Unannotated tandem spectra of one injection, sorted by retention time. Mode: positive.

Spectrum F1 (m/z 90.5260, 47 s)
88.0231(100)
79.0183(97)
77.5188(44)
88.5272(43)
90.5232(37)
87.0055(25)
87.5072(24)
87.7042(24)

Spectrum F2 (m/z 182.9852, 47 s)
141.9591(100)
159.9685(53)
113.9638(48)
97.9681(35)
177.9810(13)
142.9592(13)
98.9791(11)
168.9755(10)
179.9817(10)
161.9706(9)
113.0633(9)
131.9728(9)
127.9739(9)
164.9961(9)
170.1068(9)
99.0793(9)
128.9390(9)
101.9475(8)
143.9612(8)
159.9957(8)
126.0074(8)
148.9615(7)
136.9547(7)
124.0710(7)
144.0000(7)
146.9953(7)
117.9434(7)
160.0259(7)
182.9883(7)
99.9678(7)
140.9599(7)
115.9760(6)
99.9360(6)
109.0968(6)
161.9430(6)
100.9583(6)

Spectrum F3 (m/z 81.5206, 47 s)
79.0164(100)
75.5862(19)

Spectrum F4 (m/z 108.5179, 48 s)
96.0118(100)
98.0115(75)
97.9839(68)
82.0127(58)
85.0050(57)
106.0347(54)

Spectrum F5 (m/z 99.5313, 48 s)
88.0216(100)
86.9647(64)
87.0055(63)
97.0299(57)
75.0100(54)
79.0192(41)

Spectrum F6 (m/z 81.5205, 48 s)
79.0280(100)
79.7224(85)

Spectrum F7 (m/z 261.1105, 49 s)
261.1106(100)
203.0034(15)
252.1213(14)
109.1071(14)
105.0298(14)
117.0898(13)
237.0061(13)
170.0704(12)
173.0783(12)
220.0753(12)
99.0436(12)
96.0511(11)
202.1008(11)
204.0274(11)
162.0012(10)
189.1306(10)
168.9264(10)
155.1021(9)
230.1694(9)
168.9987(8)
121.0206(8)
236.9541(8)
225.1478(8)
175.9727(7)
161.0738(6)
174.0370(6)
222.2692(5)
220.1550(1)

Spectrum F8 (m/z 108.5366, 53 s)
98.5108(100)
96.0102(45)
103.1657(42)
97.0238(38)
97.0945(19)

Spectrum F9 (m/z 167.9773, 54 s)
167.9787(100)
149.9669(70)
143.9666(63)
85.9627(44)
139.9844(42)
141.0496(41)
125.9865(39)
126.8972(39)
140.0291(37)
141.9791(37)
83.0513(36)
130.9720(35)
121.0884(33)
105.9631(31)
151.9612(31)
141.9555(30)
84.9576(29)
121.9739(24)
150.9677(23)
143.9970(21)
151.0997(20)
137.9453(20)
144.9635(18)
152.1058(16)
104.0561(3)
128.0893(3)
139.9609(3)

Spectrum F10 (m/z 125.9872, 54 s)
84.9617(100)
125.9851(51)
107.0876(31)
114.9228(19)

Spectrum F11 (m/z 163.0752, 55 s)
105.0332(100)
152.0690(70)
121.9730(64)
139.9872(57)
163.0783(57)
133.9743(50)
145.0109(49)
140.9812(47)
143.9987(43)
125.9894(42)
106.9909(40)
141.9815(39)
144.9918(36)
140.0667(17)
129.0113(16)
142.0929(5)

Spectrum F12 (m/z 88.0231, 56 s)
88.0210(100)
79.0192(44)

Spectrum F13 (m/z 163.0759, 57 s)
84.9613(100)
139.9787(74)
115.0122(63)
105.0375(50)
142.0809(49)
143.9998(49)
143.9521(43)
145.9965(43)
144.0810(39)
142.0146(36)
145.9388(35)
125.9828(32)
116.9500(32)
101.0281(30)
103.0142(27)
129.9659(27)
161.0838(22)

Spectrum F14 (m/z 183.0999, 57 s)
141.9609(100)
159.9701(88)
183.1021(78)
97.9705(77)
125.0584(62)
159.9478(52)
165.0986(50)
152.0616(49)
111.0323(48)
164.0522(48)
98.9753(44)
119.0882(43)
123.0411(41)
123.9713(37)
143.9998(37)
147.0819(37)
162.9717(37)
105.0388(37)
162.0036(34)
155.1119(34)
160.9782(34)
166.0958(34)
168.9702(34)
180.0390(33)
113.9698(32)
124.0355(31)
113.0949(29)
137.0954(29)
154.0564(26)
163.0403(26)
158.9762(25)
164.9958(25)
177.9855(25)
140.0455(24)
151.9659(18)
180.0177(18)

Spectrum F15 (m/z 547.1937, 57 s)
337.1051(100)
233.0779(22)
338.1038(21)
527.0006(19)
326.8621(18)
519.0077(18)
310.9326(18)
211.0471(15)
453.4808(14)
360.9225(14)
361.2663(14)
348.0387(13)
450.8807(13)
415.0460(13)
222.9188(13)
386.9973(12)
532.2215(12)
173.0102(12)
484.0959(12)
360.0693(11)
268.1689(11)
105.0318(10)
353.1275(10)
365.1424(10)
443.0124(10)
543.9586(10)
344.9301(10)
293.0854(10)
336.9968(10)
339.1169(10)
404.8417(10)
465.0999(9)
337.1501(9)
470.9538(7)
364.0036(6)
330.1773(6)

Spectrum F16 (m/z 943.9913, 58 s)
943.9802(100)
630.8256(55)
764.1687(50)
631.0553(49)
309.8746(47)
762.8777(46)
435.5118(45)
863.5449(45)
861.5829(44)
660.3708(43)
235.0480(42)
607.5546(39)
519.2656(37)
474.5025(36)
441.8705(35)
538.7081(34)
809.1312(34)
737.2001(34)
565.9515(30)
717.9374(29)
745.2328(29)
223.0968(28)
942.4056(25)
269.1399(24)
575.0167(22)
919.1383(22)
769.4430(21)
474.4115(20)
499.9538(16)
873.7759(15)
661.3572(14)
780.7846(14)
796.6530(14)
924.9218(13)
696.8604(12)
661.7510(10)

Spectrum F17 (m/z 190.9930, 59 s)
167.9792(100)
84.9611(52)
149.9650(39)
168.9813(31)
143.9989(28)
105.0358(26)
130.0837(25)
171.9996(23)
149.9457(21)
172.0908(21)
125.9872(20)
138.9863(20)
80.9448(18)
161.0661(18)
168.0307(18)
151.9561(18)
89.0761(17)
144.9557(17)
166.9823(17)
87.0462(16)
136.9755(16)
168.8073(16)
105.9620(15)
164.0292(15)
131.9635(15)
139.9807(15)
121.9759(14)
155.1217(14)
120.9789(14)
126.9777(14)
97.9878(14)
130.1245(8)
169.9562(7)
153.9699(6)

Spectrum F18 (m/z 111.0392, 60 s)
97.0277(100)
98.0094(42)
99.0110(42)
106.0305(42)
79.0182(36)
89.0123(36)
87.0017(35)
97.9937(34)
103.8918(26)
88.0228(13)
79.0775(9)

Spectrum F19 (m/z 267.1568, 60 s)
267.1591(100)
245.0588(22)
125.0672(19)
191.1124(19)
186.1184(18)
95.0831(17)
199.0400(16)
237.9680(15)
167.1428(15)
171.0648(15)
149.0948(14)
176.9789(14)
242.9996(14)
215.0605(13)
248.1653(13)
265.1430(13)
97.1002(13)
156.9894(12)
212.1113(12)
227.0129(12)
261.9380(12)
129.9885(11)
190.1653(11)
256.9296(11)
105.0318(11)
185.1324(11)
161.0787(10)
241.0325(10)
201.0449(9)
145.0083(9)
207.0571(9)

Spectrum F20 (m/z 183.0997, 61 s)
105.0297(100)
97.9695(97)
159.9698(94)
183.0985(90)
141.9566(75)
158.9911(56)
139.0261(52)
131.9720(49)
123.0851(48)
93.0660(43)
113.9676(43)
125.0628(42)
164.9931(41)
162.0083(40)
165.1132(39)
165.9676(39)
125.9849(36)
164.0012(36)
180.1190(35)
97.9843(34)
123.0565(32)
141.0896(26)
156.9695(22)
160.0533(15)
152.0713(13)
173.0729(6)

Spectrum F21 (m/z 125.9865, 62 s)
84.9592(100)
102.0217(79)
106.9703(67)
109.0311(60)
109.0625(60)
83.0512(58)
124.0421(54)
102.9657(30)

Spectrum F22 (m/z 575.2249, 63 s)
337.1044(100)
365.1383(100)
405.4940(44)
526.5081(41)
285.9173(39)
573.2496(35)
317.9199(34)
339.1047(33)
383.1076(32)
168.9392(31)
331.2258(31)
392.9769(31)
261.1123(30)
314.0464(29)
338.1145(28)
389.1357(28)
377.7562(27)
390.8751(26)
334.1704(25)
533.1299(25)
269.0584(22)
427.1259(22)
366.1425(21)
366.6560(19)
434.0610(17)
552.3745(17)
517.1161(16)
535.1241(15)
365.0360(12)
366.0129(12)
491.0365(11)
337.2303(9)
326.1399(4)
407.8153(4)

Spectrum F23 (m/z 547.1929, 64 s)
337.1063(100)
311.2972(22)
470.3671(19)
303.1291(18)
533.5201(18)
291.0331(17)
379.0595(16)
339.1043(16)
526.9932(16)
233.0769(15)
399.9520(14)
310.2072(13)
322.1951(13)
162.0087(13)
391.0440(13)
444.8513(13)
231.1052(12)
505.2893(12)
507.5935(12)
338.1100(12)
527.4876(12)
465.8333(11)
435.2381(11)
349.1151(10)
475.0051(10)
365.1461(10)
394.9499(10)
406.9846(9)
407.9799(9)
482.9329(9)
340.9316(8)
480.0013(8)
324.8414(7)
339.8861(6)
470.9148(5)
440.1462(4)

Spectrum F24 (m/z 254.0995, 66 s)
163.0749(100)
254.1011(96)
157.0891(81)
190.9887(62)
223.0166(60)
214.9351(58)
160.9954(54)
212.0128(53)
234.0614(50)
85.1057(46)
105.0338(46)
207.0485(42)
213.0214(42)
237.1283(41)
84.9719(37)
177.1111(37)
215.0429(37)
234.1131(37)
248.9646(37)
193.1904(36)
239.1543(36)
111.1161(34)
93.0794(33)
216.9422(33)
235.9297(30)
152.9699(27)
209.0588(19)
195.0814(15)

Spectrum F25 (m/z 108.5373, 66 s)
79.0191(100)
87.0165(94)
81.9604(92)
87.0017(89)
77.9974(78)
84.9627(73)
88.0172(59)
98.8734(30)

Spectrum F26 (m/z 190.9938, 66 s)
167.9793(100)
143.9955(35)
125.9868(29)
162.0137(20)
170.0858(19)
150.1016(18)
169.9795(17)
139.9818(17)
168.9805(16)
121.9683(14)
126.9508(14)
86.9776(14)
164.9829(14)
169.0864(14)
125.9671(13)
116.0657(13)
119.0535(13)
149.9707(13)
115.1487(12)
130.0837(12)
107.9554(12)
168.9520(12)
86.0566(11)
133.1033(11)
133.0827(8)
156.9670(4)
155.1118(3)

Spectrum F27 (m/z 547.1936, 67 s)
337.1046(100)
338.1073(59)
439.4915(26)
276.8859(26)
255.0528(24)
525.5274(24)
536.9960(23)
494.8501(21)
233.1164(21)
509.0053(21)
163.0732(20)
300.1457(20)
503.2667(19)
389.2492(18)
312.1712(17)
319.0480(17)
326.9230(17)
518.7678(16)
513.1765(15)
320.9294(15)
365.0283(15)
527.0030(15)
361.1716(14)
526.4987(14)
254.9671(13)
273.0747(13)
336.9236(13)
345.2290(13)
454.9424(13)
392.7915(13)
511.1562(12)
233.0742(12)
331.0194(12)
251.1749(12)
501.8672(12)
318.9237(11)

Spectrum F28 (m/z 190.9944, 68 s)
167.9772(100)
166.9809(54)
190.9915(49)
130.0819(48)
162.0795(36)
106.0346(35)
168.0179(34)
109.1050(33)
116.9693(31)
148.9565(30)
139.9843(29)
95.0831(29)
172.9762(29)
107.9534(28)
144.0643(28)
105.0359(27)
162.0112(27)
168.9805(27)
149.9521(27)
97.9898(26)
106.0858(26)
165.0034(24)
167.0374(23)
143.9974(23)
154.0958(21)
149.9725(21)
151.9635(21)
105.9875(20)
150.9554(20)
147.0819(18)
105.9630(18)
121.9650(18)
96.9416(17)
125.9917(16)
169.9770(16)
169.0581(10)

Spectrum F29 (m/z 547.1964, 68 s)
337.1025(100)
233.0761(28)
82.0252(25)
365.0664(24)
324.7017(23)
395.4796(22)
534.0117(20)
263.0784(19)
527.0057(18)
491.1114(18)
444.9897(17)
525.9881(17)
176.9948(17)
289.0929(17)
502.8433(17)
369.9373(17)
272.9631(16)
237.0090(16)
311.2516(16)
221.0939(16)
338.1087(15)
115.9630(15)
490.3098(15)
109.0987(15)
315.8777(14)
505.2804(14)
400.1549(14)
513.0776(14)
293.8721(13)
459.0695(13)
537.9702(13)
316.9103(13)
331.2041(13)
455.0019(13)
463.2751(13)
455.8548(12)

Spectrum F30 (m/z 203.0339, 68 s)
143.9981(100)
185.0000(54)
105.0338(52)
170.0600(45)
125.1028(44)
109.1029(42)
179.1757(42)
179.1039(41)
183.1791(41)
105.9323(38)
187.0935(35)
197.0479(32)
98.9941(32)
146.0589(32)
162.0048(32)
198.1435(32)
186.0859(29)
186.0019(28)
179.9643(26)
160.9930(21)
162.9717(20)

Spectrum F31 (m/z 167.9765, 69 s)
84.9611(100)
167.9745(90)
105.0318(75)
143.9980(67)
166.0548(59)
157.0518(53)
104.0277(52)
125.9826(52)
133.0232(52)
125.0806(51)
144.9969(50)
151.0312(50)
128.0198(48)
139.9843(47)
151.0703(47)
105.9610(46)
126.0475(46)
126.9554(46)
144.9606(46)
157.0269(46)
162.0108(46)
151.0972(44)
120.9790(41)
149.9385(40)
127.9632(38)
164.9524(38)
152.9873(26)
110.0123(23)
147.0193(13)
84.9994(8)

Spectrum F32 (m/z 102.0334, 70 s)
88.0227(100)
79.0191(59)
97.0296(50)
84.9613(18)
100.0294(14)
82.0217(11)
91.0308(11)
90.9644(6)
94.0950(5)
100.0931(5)
83.9669(3)

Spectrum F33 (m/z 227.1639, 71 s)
149.0584(100)
211.0934(99)
163.9377(92)
181.2228(70)
115.0741(67)
105.0502(66)
206.8857(66)
125.0584(59)
151.1123(58)
150.0603(56)
159.9906(56)
184.1114(56)
168.1082(52)
167.9999(51)
184.9676(51)
99.0416(48)
184.9270(48)
207.9881(48)
224.0602(48)
133.1012(47)
127.1101(45)
211.1447(44)
180.0151(43)
181.9489(43)
174.9825(41)
209.0734(39)
109.0988(38)
209.1539(38)
139.9773(36)
209.9799(26)
216.0648(26)
214.7867(20)
106.0367(19)
198.0288(11)

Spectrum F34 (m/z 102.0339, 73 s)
88.0229(100)
79.0184(38)
97.0287(23)
80.0333(19)
100.0318(11)
75.0099(11)
99.0238(11)
91.0248(11)
84.9582(8)
79.9569(4)
88.1068(3)
79.0510(2)

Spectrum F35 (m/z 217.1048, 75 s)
217.1057(100)
194.9433(39)
102.9759(33)
158.0825(32)
176.9393(30)
203.0204(25)
198.0148(24)
182.9263(24)
190.0284(24)
84.9610(23)
105.0330(22)
195.0437(22)
183.1005(21)
197.0089(20)
150.0627(20)
209.0676(19)
204.0500(18)
194.9215(17)
190.0942(16)
205.0367(16)
144.1049(14)
125.9895(13)
152.9971(13)
147.9924(11)
157.0593(10)
161.1848(8)
195.8887(7)

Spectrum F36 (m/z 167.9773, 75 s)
167.9777(100)
84.9628(48)
125.0851(40)
149.9674(36)
103.9567(35)
126.9711(35)
147.0434(34)
98.9565(33)
108.9389(33)
144.0005(30)
151.1069(30)
162.0061(28)
116.9693(28)
105.0339(24)
144.9987(21)
125.9895(21)
139.9843(19)

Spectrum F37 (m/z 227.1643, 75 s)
149.0615(100)
209.1510(75)
184.0764(56)
155.0525(54)
159.0740(54)
201.0028(54)
177.0134(51)
95.0831(48)
133.1003(48)
99.0515(47)
167.0015(47)
203.0402(46)
211.0956(46)
95.0482(45)
227.1663(43)
203.9364(42)
147.0627(41)
107.0505(39)
182.0132(39)
186.9576(38)
124.0931(37)
127.1091(37)
185.9830(37)
204.9712(36)
144.9582(34)
180.9445(32)
141.9909(31)
153.1127(28)
191.9821(28)
203.9847(28)
151.0703(23)
166.0369(23)
166.1266(10)

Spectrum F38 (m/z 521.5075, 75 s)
442.4896(100)
498.4998(98)
201.0789(62)
181.0730(61)
433.0759(61)
239.0582(58)
369.1463(57)
243.9460(56)
499.4964(54)
395.4841(50)
280.0179(50)
337.1025(49)
388.9711(49)
499.0078(49)
519.2842(49)
318.0689(48)
277.0681(46)
414.7829(45)
478.6826(44)
194.9465(42)
477.2656(42)
478.9698(41)
213.0390(40)
517.8625(40)
339.0804(37)
427.2740(37)
313.0608(36)
311.2448(35)
283.0369(32)
320.8762(32)
422.1687(32)
508.0239(32)
306.8688(31)
319.9367(30)
465.8635(30)
419.9983(29)

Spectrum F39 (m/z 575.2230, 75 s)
365.1350(100)
407.0770(63)
447.8842(61)
244.1137(55)
315.7789(52)
179.1465(51)
533.3092(51)
172.0988(50)
478.0391(50)
186.9196(47)
338.1658(47)
471.1956(47)
337.1018(46)
261.1029(45)
337.2706(41)
427.3069(40)
197.0424(37)
219.1442(37)
226.0167(37)
534.5542(37)
362.0225(36)
487.1542(34)
531.9923(34)
546.2007(34)
366.1538(33)
338.2169(32)
416.0674(29)
512.7581(29)
405.3179(28)
378.1351(27)
483.1254(27)
484.4198(27)
432.3356(24)
455.9653(24)
422.0707(24)
456.0162(23)

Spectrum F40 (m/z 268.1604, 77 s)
268.1623(100)
136.0741(85)
188.0737(81)
211.0875(79)
219.0735(79)
186.1184(76)
160.9854(70)
247.2267(70)
167.1042(69)
211.1453(67)
219.0941(65)
235.1364(65)
109.1029(64)
200.0370(64)
199.0624(61)
97.1002(54)
228.9823(54)
173.1032(51)
227.0010(51)
245.0495(51)
179.0027(49)
168.1132(46)
198.9587(45)
189.1413(36)
185.0432(35)
233.1590(33)
230.0425(19)
149.0536(14)
229.0876(14)
263.0912(10)

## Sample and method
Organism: Homo sapiens
MS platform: maXis (Bruker Daltonics maXis series)
Preparation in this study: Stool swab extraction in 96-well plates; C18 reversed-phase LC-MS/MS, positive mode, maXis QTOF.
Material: human stool
Title: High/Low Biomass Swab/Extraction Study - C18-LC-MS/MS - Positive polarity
